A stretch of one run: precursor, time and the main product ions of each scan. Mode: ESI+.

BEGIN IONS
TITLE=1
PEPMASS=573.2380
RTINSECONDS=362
162.9064 12
217.1046 9
237.1761 11
241.9485 14
415.2800 9
431.2357 18
435.2522 6
437.2663 100
438.2711 45
440.9114 6
467.2686 6
488.1233 9
490.0333 11
505.2582 22
506.2503 11
507.2137 8
509.0026 7
511.3186 9
513.1614 8
529.1859 10
530.1657 8
553.1512 8
END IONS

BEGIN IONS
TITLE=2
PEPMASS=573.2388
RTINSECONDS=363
141.0548 11
184.0750 10
201.1664 12
208.9461 8
254.9065 12
303.1251 10
415.2605 9
433.2521 9
434.2765 9
437.2659 100
438.2711 16
439.2645 17
449.2509 9
450.8576 7
461.2382 9
483.7166 7
505.2531 20
507.2134 8
520.8522 8
529.2188 10
554.2714 10
570.2930 9
END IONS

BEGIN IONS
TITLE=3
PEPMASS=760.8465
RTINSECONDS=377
121.0283 16
125.0000 9
144.9599 10
154.0475 12
184.0733 100
185.0776 13
188.9752 12
216.9228 9
216.9390 10
218.9199 8
226.9513 16
267.0401 13
330.8953 10
352.8910 12
352.9243 11
354.8984 12
474.7617 10
512.1993 11
581.1779 11
586.8580 10
700.0342 13
719.0366 12
END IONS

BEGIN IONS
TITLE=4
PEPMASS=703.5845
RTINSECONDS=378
90.9752 13
156.0393 6
158.9627 5
184.0739 100
185.0731 5
197.9523 5
200.9497 7
226.8725 4
226.9496 15
262.8646 5
294.8871 5
295.0287 7
307.9432 4
313.0518 5
318.9948 4
360.3192 7
365.1720 5
420.8958 5
459.1993 4
540.4760 6
630.7973 4
691.7517 5
END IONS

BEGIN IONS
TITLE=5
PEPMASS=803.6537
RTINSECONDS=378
86.0983 15
90.9758 6
124.9990 11
184.0735 100
185.0736 18
200.9485 8
252.2826 7
264.2690 7
265.1776 4
300.9006 4
311.9260 4
322.8809 4
357.1563 7
391.2259 4
478.8901 4
513.2787 4
515.1517 4
522.8317 5
583.8148 4
591.0217 5
632.2275 5
689.0794 5
END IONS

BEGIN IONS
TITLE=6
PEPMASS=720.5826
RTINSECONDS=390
90.9756 11
124.9992 7
146.9803 7
158.9620 8
184.0720 100
185.0766 23
200.9516 11
226.9519 9
252.8843 8
270.9344 5
301.0077 7
310.9311 22
368.1331 6
384.2262 6
420.1897 5
435.2879 6
479.3063 5
541.1133 5
542.4925 16
548.8967 7
577.5168 7
643.8369 6
END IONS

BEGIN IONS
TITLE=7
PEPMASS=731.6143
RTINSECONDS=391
86.0965 11
90.9746 3
97.0986 3
125.0003 10
126.0579 3
184.0734 100
185.0783 13
200.9478 9
214.0926 2
250.8831 2
300.2246 3
320.8569 4
336.9256 4
371.2438 3
388.8496 2
406.9526 3
426.8490 3
442.8889 3
633.5942 3
669.9890 3
670.1975 2
696.9026 3
END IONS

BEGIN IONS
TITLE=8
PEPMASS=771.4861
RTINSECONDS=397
108.9949 11
120.9664 6
158.9664 12
164.9947 9
184.0735 100
223.1277 6
226.9562 32
259.1721 7
264.2661 10
302.2283 8
308.3002 7
321.2623 7
357.2998 8
368.8808 6
437.2056 9
498.2896 8
521.2907 8
536.4683 8
560.5206 8
635.0029 7
707.1552 6
771.4839 20
END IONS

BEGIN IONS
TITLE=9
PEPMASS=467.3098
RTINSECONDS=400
111.1168 7
121.0255 8
123.0823 11
135.1171 8
151.1487 9
184.0743 9
212.2284 8
239.1717 12
275.2039 9
284.8093 8
346.7861 6
352.7985 10
376.0952 8
399.2151 8
427.1100 10
429.2966 7
430.2963 8
464.3073 19
464.4275 8
465.1656 8
465.2473 14
467.3055 100
END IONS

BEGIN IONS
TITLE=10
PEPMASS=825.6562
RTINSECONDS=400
86.0962 10
184.0731 100
185.0779 6
216.9364 8
226.9488 4
264.2665 8
448.2398 4
556.8749 4
628.6062 4
630.6122 3
640.6096 7
641.5969 6
642.5789 10
643.5859 5
644.5801 4
764.5986 4
765.5959 5
766.5682 11
767.5690 4
822.6404 28
823.6411 16
825.6541 9
END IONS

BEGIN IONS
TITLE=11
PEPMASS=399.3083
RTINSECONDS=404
81.0670 9
128.9566 13
144.0765 4
163.0324 4
170.9605 6
184.0682 9
188.1490 7
262.8648 4
264.2678 10
265.1961 5
298.1517 4
319.0852 4
379.3145 7
380.0670 7
381.0753 3
399.3102 100
END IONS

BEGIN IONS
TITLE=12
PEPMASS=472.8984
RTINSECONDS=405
80.9468 15
85.1020 32
121.0742 24
129.0517 17
132.9847 30
158.9609 35
159.0536 11
159.1690 9
167.0096 16
169.1669 23
180.9467 13
200.9499 100
202.9592 14
224.8795 14
294.8708 16
339.1654 16
358.1536 18
387.2911 13
413.3505 17
415.2387 13
435.2204 13
471.3218 30
END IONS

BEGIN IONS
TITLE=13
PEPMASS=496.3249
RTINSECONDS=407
90.9762 59
154.9678 11
158.9628 62
194.0829 8
226.9508 100
233.2272 7
283.2669 13
294.2069 8
300.1639 7
343.2248 7
346.7999 13
360.3252 7
379.2458 7
380.1457 11
432.3506 8
442.2231 10
452.3233 11
453.2696 7
457.2646 7
468.3199 8
494.2788 13
494.3624 12
END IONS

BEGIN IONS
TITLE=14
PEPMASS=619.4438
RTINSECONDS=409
204.9756 4
288.9370 5
289.9461 13
292.9317 4
331.9523 5
333.9521 5
351.9562 11
352.9400 5
373.9673 7
393.9720 24
395.9732 5
411.9810 6
413.9711 11
415.9693 19
455.9793 19
457.9842 8
475.9887 22
477.9967 33
540.0059 100
541.0019 10
558.0170 32
619.4437 14
END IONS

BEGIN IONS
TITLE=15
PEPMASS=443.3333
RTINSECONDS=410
83.0601 12
94.0719 9
128.9535 41
149.0438 14
158.9645 9
217.0792 8
262.8667 7
281.0537 11
324.9898 10
341.0206 8
413.2950 7
441.3187 10
443.3337 100
END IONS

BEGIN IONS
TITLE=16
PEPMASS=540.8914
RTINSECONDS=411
79.0525 2
82.0660 4
90.9772 3
109.0870 2
132.9896 3
200.9520 51
200.9923 2
201.9565 3
226.9456 7
252.2674 11
256.2632 16
264.2682 100
265.2705 23
282.2813 22
283.2785 6
284.2885 3
292.8737 4
311.2976 9
315.0591 2
338.9407 3
355.1533 3
521.5083 4
END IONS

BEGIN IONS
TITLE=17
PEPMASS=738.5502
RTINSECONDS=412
95.0867 5
113.0950 5
128.9476 7
184.0739 75
185.0788 13
186.0770 6
203.0662 6
226.9525 17
264.9247 16
273.1401 6
291.0880 7
337.1571 5
395.8157 4
428.7258 5
535.4491 5
537.5121 5
559.4872 7
577.5207 4
599.4953 6
673.5143 8
735.4807 11
738.5447 100
END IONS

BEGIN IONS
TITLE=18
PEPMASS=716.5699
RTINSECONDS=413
86.0951 17
104.1081 11
136.1174 8
158.9650 11
174.9612 10
184.0726 71
200.9515 13
226.9518 16
243.8130 7
247.2419 10
252.2799 10
264.2698 100
265.2679 33
282.2814 11
310.9244 8
336.9238 14
506.4958 7
518.4944 26
536.4910 8
575.5101 8
714.5930 6
714.6929 9
END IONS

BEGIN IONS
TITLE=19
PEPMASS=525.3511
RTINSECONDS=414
90.9765 8
177.0170 6
197.1116 8
231.2138 7
252.8889 20
253.8778 7
255.9664 11
308.8533 7
372.1778 7
378.9961 7
390.0144 8
393.9433 8
401.2074 9
457.3404 9
479.1874 7
519.1499 9
522.2680 9
522.5982 23
523.2794 7
523.5132 8
523.6013 10
525.3522 100
END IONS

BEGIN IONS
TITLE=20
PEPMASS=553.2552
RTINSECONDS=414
82.9456 4
119.0851 6
121.1056 6
125.0045 4
149.1302 4
156.9481 4
156.9819 6
205.0950 5
226.9553 4
252.2657 14
264.2715 52
265.1242 6
265.2686 11
277.2722 4
282.2729 14
287.1858 4
298.3456 4
419.1887 4
550.6251 61
551.3477 7
551.6310 36
553.2558 100
END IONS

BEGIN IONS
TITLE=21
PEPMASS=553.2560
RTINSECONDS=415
90.9761 6
93.0710 5
95.0746 5
148.0069 5
158.9646 5
214.9925 5
252.2698 13
263.1697 5
264.2691 64
265.2704 10
282.2808 10
283.2788 5
298.3358 6
311.1353 6
395.2151 5
419.1824 11
437.2649 4
513.2711 5
518.5009 6
550.6328 71
551.6398 27
553.2530 100
END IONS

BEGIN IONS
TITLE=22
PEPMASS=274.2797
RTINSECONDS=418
82.0621 13
88.0751 42
106.0841 100
150.1003 14
151.1495 18
174.1045 13
189.1018 8
195.1212 13
202.1317 11
215.0907 11
226.2499 13
230.1198 17
230.2466 25
256.2650 66
257.2648 12
271.3174 13
END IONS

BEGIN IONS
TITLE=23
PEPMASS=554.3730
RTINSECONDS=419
93.0702 11
128.9517 8
158.9607 9
216.9222 19
226.9556 24
264.2618 21
283.1344 10
284.8071 18
285.0212 11
311.1458 10
321.1090 14
371.1585 11
415.9837 13
533.3149 23
535.5699 10
550.6389 14
551.1494 9
551.6319 67
552.3300 17
552.4772 13
552.6371 18
554.3698 100
END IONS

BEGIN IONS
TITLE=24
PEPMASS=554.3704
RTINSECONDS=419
90.9743 10
148.0340 10
149.0594 7
158.9657 6
160.0865 12
216.9212 15
226.9540 8
237.2191 7
264.2664 14
268.3026 9
282.2884 16
283.2712 9
313.9994 6
353.2635 8
437.2639 14
487.1161 7
541.2953 10
551.6332 100
551.6884 6
552.2914 9
552.6252 17
554.3705 71
END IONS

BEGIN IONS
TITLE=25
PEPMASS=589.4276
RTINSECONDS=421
80.9462 18
146.9278 15
147.0029 11
173.1066 14
184.8900 14
226.9498 22
250.1703 11
252.8750 18
262.8683 11
264.2758 11
268.9458 12
283.2675 20
320.8668 10
321.1681 10
357.1382 12
420.3537 13
543.4908 12
571.4338 14
586.3414 11
586.4512 20
587.3705 14
589.4291 100
END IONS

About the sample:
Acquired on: maXis
Sample: extract: methanol; run type: medium control; time: 72 h anaerobic incubation; medium: fecal culture medium with bile salts; strain: Clostridium sp. MSTE9; method: polar C18 reverse phase, positive ESI, maXis Q-ToF
Project: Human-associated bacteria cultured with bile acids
